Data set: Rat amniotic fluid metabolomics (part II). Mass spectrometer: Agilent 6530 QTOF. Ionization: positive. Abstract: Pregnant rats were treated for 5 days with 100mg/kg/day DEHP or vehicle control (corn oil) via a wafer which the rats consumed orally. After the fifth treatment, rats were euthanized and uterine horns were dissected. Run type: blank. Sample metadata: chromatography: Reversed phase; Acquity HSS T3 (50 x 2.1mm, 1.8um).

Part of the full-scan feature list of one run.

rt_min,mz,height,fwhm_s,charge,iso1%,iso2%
21.81,281.246,1.4e4,7,-,-,-
21.81,261.150,6.1e3,7,-,-,-
21.81,338.224,3.6e3,3,-,-,-
21.81,537.318,6.7e3,4,-,-,-
21.81,299.258,6.3e3,3,1,28,-
21.81,507.308,4.8e3,3,-,-,-
21.81,491.773,3.7e3,5,-,-,-
21.82,415.764,1.2e4,4,2,56,-
21.83,275.627,2.1e4,4,2,29,-
21.83,522.286,8.7e3,3,2,47,-
21.83,574.266,8.7e3,5,1,35,40
21.83,355.187,7.9e3,2,3,49,-
21.83,268.636,7.5e3,4,-,-,-
21.83,525.296,7.5e3,5,2,50,-
21.83,759.954,7.1e3,3,2,93,-
21.83,584.293,6.5e3,5,1,36,-
21.83,425.219,6.4e3,2,1,33,-
21.83,274.125,5.9e3,5,-,-,-
21.83,258.650,4.5e3,5,-,-,-
21.83,987.638,4.4e3,3,1,63,-
21.83,568.251,3.9e3,4,-,-,-
21.83,311.216,3.6e3,4,-,-,-
21.84,578.278,1.9e4,5,1,35,-
21.84,104.107,1.7e4,4,-,-,-
21.84,308.616,9.8e3,5,2,35,-
21.84,276.625,9.7e3,5,-,-,-
21.84,532.282,9.1e3,5,1,48,-
21.84,274.627,8.8e3,5,2,47,-
21.84,524.290,7.1e3,4,2,60,-
21.84,295.616,3.8e3,5,-,-,-
21.85,492.276,3.8e3,6,-,-,-
21.86,452.280,1.1e4,3,-,-,-
21.86,402.756,3.7e3,3,-,-,-
21.86,417.752,1.5e4,3,2,56,-
21.86,295.224,7.6e3,5,-,-,-
21.86,426.756,7.3e3,6,2,54,-
21.86,245.618,4.9e3,4,-,-,-
21.86,521.314,4.7e3,5,-,-,-
21.86,255.232,4.1e3,4,-,-,-
21.87,359.192,1.8e4,3,1,25,-
21.87,285.222,1.1e4,3,-,-,-
21.87,191.607,6.5e3,3,2,34,-
21.87,399.262,3.6e3,7,-,-,-
21.88,477.320,2.6e4,3,1,30,11
21.88,345.240,2.0e4,4,-,-,-
21.88,247.146,9.1e3,2,2,35,-
21.88,493.292,5.4e3,2,-,-,-
21.88,331.225,5.4e3,5,-,-,-
21.88,493.802,5.0e3,4,-,-,-
21.88,437.323,4.9e3,3,1,38,-
21.88,346.249,4.8e3,5,-,-,-
21.88,368.236,4.5e3,3,-,-,-
21.88,325.212,3.7e3,6,-,-,-
21.88,377.175,3.6e3,5,-,-,-
21.89,369.241,1.7e4,4,1,27,-
21.89,469.266,8.7e3,4,1,36,-
21.89,515.289,5.4e3,4,-,-,-
21.89,469.357,5.1e3,5,1,35,-
21.89,361.227,4.2e3,5,1,40,-
21.90,305.246,2.4e4,6,1,20,17
21.90,309.214,1.2e4,5,-,-,-
21.90,454.386,1.0e4,3,-,-,-
21.90,297.241,8.3e3,5,1,20,-
21.90,443.299,8.3e3,5,1,30,26
21.90,481.793,7.2e3,4,1,38,-
21.90,349.238,6.4e3,4,-,-,-
21.90,329.248,5.6e3,6,-,-,-
21.90,142.989,5.4e3,40,-,-,-
21.90,277.212,4.4e3,6,-,-,-
21.90,255.649,4.3e3,4,-,-,-
21.91,116.986,1.3e4,292,-,-,-
21.91,355.224,5.1e3,3,-,-,-
21.91,351.248,3.5e3,6,-,-,-
21.91,341.265,1.3e4,5,1,24,-
21.91,402.261,4.5e3,3,-,-,-
21.92,261.156,3.7e3,4,-,-,-
21.93,600.279,6.8e3,5,1,37,45
21.93,537.298,5.8e3,4,-,-,-
21.93,535.294,5.4e3,5,2,49,-
21.93,536.292,3.6e3,4,-,-,-
21.94,287.634,1.2e4,4,2,31,-
21.94,321.623,1.1e4,4,2,29,-
21.94,281.645,1.1e4,4,-,-,-
21.94,487.323,1.0e4,5,1,35,-
21.94,558.293,9.8e3,4,1,56,81
21.94,785.969,9.3e3,3,2,96,-
21.94,372.526,8.3e3,3,3,66,-
21.94,397.307,7.7e3,6,1,34,-
21.94,415.318,5.5e3,3,-,-,-
21.94,574.294,3.9e3,3,-,-,-
21.94,594.266,3.8e3,2,1,46,67
21.94,622.264,3.6e3,4,1,54,-
21.95,798.975,2.8e4,3,2,90,-
21.95,548.298,1.7e4,3,2,57,-
21.95,289.632,1.6e4,4,1,28,-
21.95,573.305,1.1e4,3,2,59,-
21.95,549.297,1.1e4,3,2,48,-
21.95,240.100,7.5e3,4,-,-,-
21.95,271.658,6.7e3,3,-,-,-
21.95,287.134,5.5e3,3,-,-,-
